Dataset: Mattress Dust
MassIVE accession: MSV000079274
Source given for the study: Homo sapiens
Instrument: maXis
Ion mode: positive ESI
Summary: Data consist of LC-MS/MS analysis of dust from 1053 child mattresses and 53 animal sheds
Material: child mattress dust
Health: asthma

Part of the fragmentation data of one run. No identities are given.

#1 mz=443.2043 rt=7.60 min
142.9398; 20 | 363.2464; 7 | 370.1874; 5 | 443.2029; 100

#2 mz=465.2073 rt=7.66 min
365.1496; 7 | 383.1537; 18 | 385.2924; 100 | 386.2930; 21 | 387.2999; 10 | 401.1618; 11 | 419.1737; 19 | 420.1808; 5 | 421.1811; 5 | 437.1814; 12

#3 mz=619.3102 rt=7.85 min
499.3629; 6 | 500.3625; 5 | 619.3106; 100

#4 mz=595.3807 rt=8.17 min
595.3797; 100 | 595.4717; 5

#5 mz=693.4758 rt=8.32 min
177.1067; 1 | 693.4753; 100

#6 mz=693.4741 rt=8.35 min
693.4749; 100

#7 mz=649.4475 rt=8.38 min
649.4467; 100

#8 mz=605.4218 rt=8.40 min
385.1689; 2 | 605.4208; 100

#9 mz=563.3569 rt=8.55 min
133.0850; 5 | 144.0747; 3 | 166.0894; 4 | 177.1074; 4 | 427.2105; 7 | 560.8391; 6 | 561.3970; 23 | 563.3555; 100

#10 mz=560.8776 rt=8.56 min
133.0867; 61 | 166.0881; 67 | 177.1111; 100 | 377.2121; 52 | 427.2124; 91

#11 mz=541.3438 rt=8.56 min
133.0850; 4 | 144.0754; 3 | 166.0908; 3 | 188.1006; 3 | 333.1913; 3 | 377.2139; 3 | 538.8281; 3 | 541.3442; 100

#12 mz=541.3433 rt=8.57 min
144.0765; 3 | 166.0930; 3 | 177.1112; 3 | 283.2610; 4 | 333.1873; 3 | 340.3276; 4 | 377.2159; 3 | 427.2108; 3 | 538.3356; 4 | 539.3397; 3 | 541.3427; 100

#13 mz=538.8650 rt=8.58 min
133.0848; 100 | 144.0771; 69 | 177.1123; 58 | 289.1580; 31 | 333.1929; 44 | 340.3096; 37 | 375.1992; 29 | 377.2092; 39

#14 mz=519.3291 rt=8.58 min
133.0847; 4 | 144.0745; 5 | 166.0881; 3 | 177.1084; 7 | 419.2309; 3 | 516.3344; 3 | 516.8192; 5 | 517.3674; 20 | 519.3283; 100

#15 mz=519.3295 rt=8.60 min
133.0863; 4 | 144.0798; 4 | 166.0866; 3 | 177.1114; 7 | 243.1227; 3 | 289.1620; 5 | 333.1896; 4 | 377.2144; 5 | 516.3171; 3 | 516.8182; 6 | 517.3181; 3 | 517.3668; 18 | 519.3283; 100

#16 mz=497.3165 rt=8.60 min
133.0841; 4 | 144.0747; 6 | 177.1131; 4 | 289.1606; 5 | 333.1837; 4 | 377.2087; 4 | 494.3157; 4 | 494.8131; 13 | 497.3160; 100

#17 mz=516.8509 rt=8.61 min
144.0779; 70 | 166.0886; 57 | 177.1117; 100 | 289.1591; 49 | 333.1900; 49

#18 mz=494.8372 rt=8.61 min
133.0861; 74 | 144.0754; 100 | 177.1087; 93 | 289.1679; 38 | 333.1884; 62 | 377.2136; 43 | 378.2109; 47 | 399.2698; 42 | 443.2982; 40

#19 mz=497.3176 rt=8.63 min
133.0868; 5 | 144.0772; 4 | 177.1129; 5 | 289.1606; 4 | 333.1835; 4 | 377.2184; 4 | 419.2345; 3 | 481.2552; 3 | 494.3113; 7 | 494.8120; 9 | 497.3173; 100

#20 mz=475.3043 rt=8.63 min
133.0843; 6 | 188.0956; 4 | 333.1859; 3 | 377.2178; 3 | 419.2246; 3 | 472.2970; 3 | 473.3442; 14 | 475.3033; 100

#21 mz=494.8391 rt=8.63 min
102.0668; 63 | 133.0863; 100 | 144.0748; 83 | 166.0895; 46 | 177.1121; 53 | 289.1596; 44

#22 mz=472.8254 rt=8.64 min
133.0835; 30 | 144.0766; 100 | 166.0852; 42 | 177.1111; 62 | 221.1388; 39 | 289.1618; 34 | 333.1887; 62 | 377.2139; 34 | 413.2873; 40

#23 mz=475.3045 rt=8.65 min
133.0869; 6 | 144.0774; 7 | 177.1140; 6 | 233.0710; 5 | 333.1967; 6 | 472.2968; 6 | 472.7885; 4 | 473.3410; 21 | 475.3026; 100

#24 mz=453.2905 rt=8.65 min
437.2278; 5 | 450.2742; 8 | 450.7769; 7 | 451.2888; 5 | 453.2918; 100

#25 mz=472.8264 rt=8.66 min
133.0855; 42 | 177.1110; 44 | 289.1631; 35 | 333.1859; 29 | 471.2348; 100

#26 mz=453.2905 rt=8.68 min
133.0860; 4 | 166.0901; 5 | 177.1068; 5 | 221.1383; 4 | 365.1327; 4 | 369.2975; 7 | 370.2980; 6 | 450.2886; 7 | 450.7848; 4 | 453.2894; 100

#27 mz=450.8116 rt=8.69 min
133.0833; 8 | 177.1125; 7 | 333.1824; 6 | 369.2939; 100 | 370.2961; 28 | 371.3006; 7 | 437.2388; 8

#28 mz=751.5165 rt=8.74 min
751.5192; 100 | 751.6602; 2

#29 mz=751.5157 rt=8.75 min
751.5150; 100

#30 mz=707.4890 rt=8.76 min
707.4887; 100

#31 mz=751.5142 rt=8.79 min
751.5120; 100

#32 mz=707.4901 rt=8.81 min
707.4891; 100

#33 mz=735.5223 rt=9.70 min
735.5218; 100

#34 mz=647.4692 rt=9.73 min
647.4688; 100

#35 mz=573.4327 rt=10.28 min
573.4320; 100

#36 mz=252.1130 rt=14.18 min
115.0540; 4 | 118.0646; 4 | 120.0798; 4 | 132.0795; 5 | 133.0864; 13 | 134.0951; 25 | 144.0793; 6 | 145.0884; 6 | 146.0951; 15 | 158.0955; 10 | 159.1020; 7 | 160.1105; 16 | 162.0893; 5 | 176.1419; 100 | 177.1451; 10 | 184.0504; 6 | 212.0816; 4 | 252.1125; 64

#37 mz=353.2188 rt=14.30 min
124.0859; 26 | 148.0866; 70 | 149.0886; 9 | 189.1142; 5 | 230.1391; 100 | 231.1406; 14
